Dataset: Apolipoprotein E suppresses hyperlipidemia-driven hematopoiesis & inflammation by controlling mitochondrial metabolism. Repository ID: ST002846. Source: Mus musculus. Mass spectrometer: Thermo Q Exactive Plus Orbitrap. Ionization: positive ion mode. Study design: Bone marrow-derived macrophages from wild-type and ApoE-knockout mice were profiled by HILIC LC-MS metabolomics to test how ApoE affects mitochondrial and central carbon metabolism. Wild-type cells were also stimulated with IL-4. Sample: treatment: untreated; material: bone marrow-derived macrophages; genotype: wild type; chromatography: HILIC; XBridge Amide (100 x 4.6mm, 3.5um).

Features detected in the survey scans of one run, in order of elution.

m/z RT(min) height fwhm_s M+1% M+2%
242.1752 3.35 1.2e6 10 - -
204.1384 3.35 1.1e6 8 - -
287.1835 3.35 1.0e6 13 - -
200.1646 3.35 9.5e5 8 - -
141.0910 3.35 9.5e5 23 - -
225.1486 3.35 9.1e5 10 - -
359.1640 3.35 9.1e5 13 - -
345.1883 3.35 9.0e5 8 - -
345.2251 3.35 9.0e5 15 - -
303.1567 3.35 8.1e5 10 - -
361.1622 3.35 7.9e5 8 - -
273.2060 3.35 7.6e5 15 - -
358.2773 3.35 7.1e5 8 - -
274.1650 3.35 7.0e5 12 - -
246.1702 3.35 7.0e5 15 - -
441.2457 3.35 6.8e5 10 - -
399.1778 3.35 6.7e5 10 - -
457.2198 3.35 6.2e5 10 - -
211.1329 3.35 6.1e5 18 - -
238.1650 3.35 5.9e5 10 - -
768.5518 3.35 5.9e5 7 65 -
313.2003 3.35 5.9e5 23 - -
319.2476 3.35 5.8e5 12 - -
436.2907 3.35 5.6e5 13 - -
121.1012 3.35 5.6e5 20 - -
171.1492 3.35 5.1e5 23 - -
202.1075 3.35 4.8e5 7 - -
221.1384 3.35 4.6e5 7 - -
283.1176 3.35 4.6e5 15 - -
794.5670 3.35 4.5e5 7 - -
796.5805 3.35 4.1e5 8 - -
325.1773 3.35 4.1e5 7 - -
361.1984 3.35 4.0e5 10 - -
325.1999 3.35 3.7e5 13 - -
311.1846 3.35 3.5e5 13 - -
260.1493 3.35 3.5e5 10 - -
267.1591 3.35 3.5e5 13 - -
220.1334 3.35 3.3e5 7 - -
280.1755 3.35 3.3e5 8 - -
303.2167 3.35 3.1e5 21 - -
485.2722 3.35 3.1e5 10 - -
301.1622 3.35 3.1e5 10 - -
411.1778 3.35 3.0e5 10 - -
355.1517 3.35 2.8e5 12 - -
374.2890 3.35 2.8e5 10 - -
297.1682 3.35 2.6e5 10 - -
380.2640 3.35 2.5e5 15 - -
321.2632 3.35 2.2e5 12 - -
403.2684 3.35 2.1e5 8 - -
388.3052 3.35 2.1e5 8 - -
200.9967 3.35 2.0e5 13 - -
353.1939 3.35 1.9e5 8 - -
444.2952 3.38 1.4e6 13 - -
340.2328 3.38 1.4e6 10 - -
181.0287 3.38 9.6e5 23 - -
323.2428 3.38 9.3e5 8 - -
373.2946 3.38 8.4e5 21 - -
356.2616 3.38 8.4e5 8 - -
323.2062 3.38 6.5e5 8 - -
318.2274 3.38 6.3e5 31 - -
221.1748 3.38 6.1e5 8 - -
151.0965 3.38 6.0e5 8 - -
259.1906 3.38 5.3e5 16 - -
199.0013 3.38 5.2e5 20 - -
295.1901 3.38 4.9e5 23 - -
136.9402 3.38 4.3e5 20 - -
371.2420 3.38 4.2e5 16 - -
237.1486 3.38 4.1e5 18 - -
278.1963 3.38 3.9e5 15 - -
392.2639 3.38 3.8e5 12 - -
429.2458 3.38 3.7e5 10 - -
303.1794 3.38 3.3e5 12 - -
262.2014 3.38 3.3e5 13 - -
213.1849 3.38 3.0e5 7 - -
339.1565 3.38 2.7e5 8 - -
74.0965 3.38 2.4e5 12 - -
352.2329 3.38 2.4e5 10 - -
245.1360 3.40 1.3e6 8 - -
287.1465 3.40 1.2e6 8 - -
155.1066 3.40 8.4e5 23 - -
239.1641 3.40 6.9e5 20 - -
419.1697 3.40 6.7e5 13 - -
198.1490 3.40 6.2e5 8 - -
420.2144 3.40 4.6e5 7 - -
159.0652 3.40 3.9e5 8 - -
355.2839 3.40 3.6e5 13 - -
179.1066 3.40 3.2e5 15 - -
401.1580 3.40 3.1e5 16 - -
385.2202 3.40 3.0e5 16 - -
232.1543 3.40 2.9e5 8 - -
151.1118 3.40 2.6e5 13 - -
746.5679 3.40 2.5e5 7 - -
401.1932 3.40 2.5e5 10 - -
234.1702 3.40 2.4e5 10 - -
457.2402 3.40 1.8e5 10 - -
223.1541 3.43 1.4e6 8 - -
303.1202 3.43 1.4e6 8 - -
265.1648 3.43 1.3e6 10 - -
115.0754 3.43 1.2e6 20 - -
345.1308 3.43 1.1e6 10 - -
234.1490 3.43 1.0e6 8 - -
186.1488 3.43 9.7e5 10 - -
90.0550 3.43 8.9e5 46 - -
181.1223 3.43 8.4e5 23 - -
299.1615 3.43 8.2e5 8 - -
336.2014 3.43 8.0e5 12 - -
309.1824 3.43 6.8e5 7 - -
182.0577 3.43 6.2e5 7 - -
139.1118 3.43 5.2e5 31 - -
359.1468 3.43 4.4e5 10 - -
197.1173 3.43 4.4e5 18 - -
417.1886 3.43 4.4e5 12 - -
375.2364 3.43 4.3e5 10 - -
131.0703 3.43 4.2e5 12 - -
360.2740 3.43 3.9e5 12 - -
120.9663 3.43 3.7e5 16 - -
305.2322 3.43 3.5e5 8 - -
271.2269 3.43 3.0e5 12 - -
81.9878 3.43 2.9e5 16 - -
343.1518 3.43 2.8e5 8 - -
157.1223 3.43 2.8e5 13 - -
443.2619 3.43 2.7e5 12 - -
357.1306 3.43 2.7e5 7 - -
347.2051 3.43 2.6e5 7 - -
402.2847 3.43 2.5e5 10 - -
307.2117 3.43 2.4e5 16 - -
86.0964 3.43 1.8e5 15 - -
95.0604 3.46 1.8e6 48 - -
117.0910 3.46 1.5e6 8 - -
175.1329 3.46 1.5e6 8 - -
403.1734 3.46 1.3e6 16 - -
233.1746 3.46 9.1e5 7 - -
352.1941 3.46 7.4e5 7 - -
219.1744 3.46 7.3e5 8 - -
229.0838 3.46 7.1e5 8 - -
338.2170 3.46 6.2e5 13 - -
131.1179 3.46 5.9e5 25 - -
183.1016 3.46 5.0e5 15 - -
348.2376 3.46 4.8e5 18 - -
306.1910 3.46 4.8e5 23 - -
281.1742 3.46 4.5e5 21 - -
401.2143 3.46 4.4e5 10 - -
329.1359 3.46 4.3e5 12 - -
405.2480 3.46 4.0e5 12 - -
326.2173 3.46 3.9e5 7 - -
344.2794 3.46 3.8e5 10 - -
358.2947 3.46 3.8e5 10 - -
122.0964 3.46 3.4e5 7 - -
94.0526 3.46 3.2e5 25 - -
101.0709 3.46 3.0e5 18 - -
108.0682 3.46 3.0e5 20 - -
415.1729 3.46 2.8e5 12 - -
173.1173 3.46 2.8e5 13 - -
475.2304 3.46 2.4e5 7 - -
226.1439 3.46 2.0e5 8 - -
196.1696 3.49 1.1e6 8 - -
590.2065 3.49 1.1e6 5 - -
738.5425 3.49 1.0e6 7 - -
62.7953 3.49 7.8e5 8 - -
436.1962 3.49 7.0e5 12 - -
461.2148 3.49 7.0e5 10 - -
350.2170 3.49 6.9e5 12 - -
172.1331 3.49 6.7e5 10 - -
289.1241 3.49 6.2e5 15 - -
158.1175 3.49 6.1e5 10 - -
292.1755 3.49 5.8e5 10 - -
699.4043 3.49 4.9e5 7 - -
365.2533 3.49 4.6e5 10 - -
371.1456 3.49 4.4e5 7 - -
423.2584 3.49 4.3e5 7 - -
291.1803 3.49 4.3e5 8 - -
396.2591 3.49 3.7e5 13 - -
266.1153 3.49 3.7e5 7 - -
304.1752 3.49 3.3e5 23 - -
379.2333 3.49 3.1e5 8 - -
437.2740 3.49 2.9e5 10 - -
388.2684 3.49 2.9e5 12 - -
463.2889 3.49 2.9e5 16 - -
82.0481 3.49 2.9e5 28 - -
481.3002 3.49 2.5e5 7 - -
880.5827 3.51 1.8e6 7 - -
228.1595 3.51 1.8e6 8 - -
848.6492 3.51 1.8e6 7 - -
846.6348 3.51 1.5e6 7 70 -
517.4730 3.51 1.4e6 7 - -
850.6659 3.51 1.3e6 7 69 -
531.4885 3.51 1.1e6 8 - -
816.5882 3.54 1.5e6 7 - -
88.3986 3.54 1.3e6 7 - -
90.0640 3.54 1.0e6 5 - -
806.6029 3.54 1.0e6 8 - -
804.5886 3.54 7.2e5 8 - -
92.5086 3.54 3.7e5 7 - -
372.3472 3.57 1.2e6 7 - -
85.1741 3.57 1.2e6 8 - -
90.1758 3.57 9.5e5 8 - -
88.0647 3.57 9.4e5 7 - -
92.7326 3.57 8.9e5 7 - -
846.5384 3.57 8.4e5 8 - -
503.4572 3.57 8.3e5 10 46 -
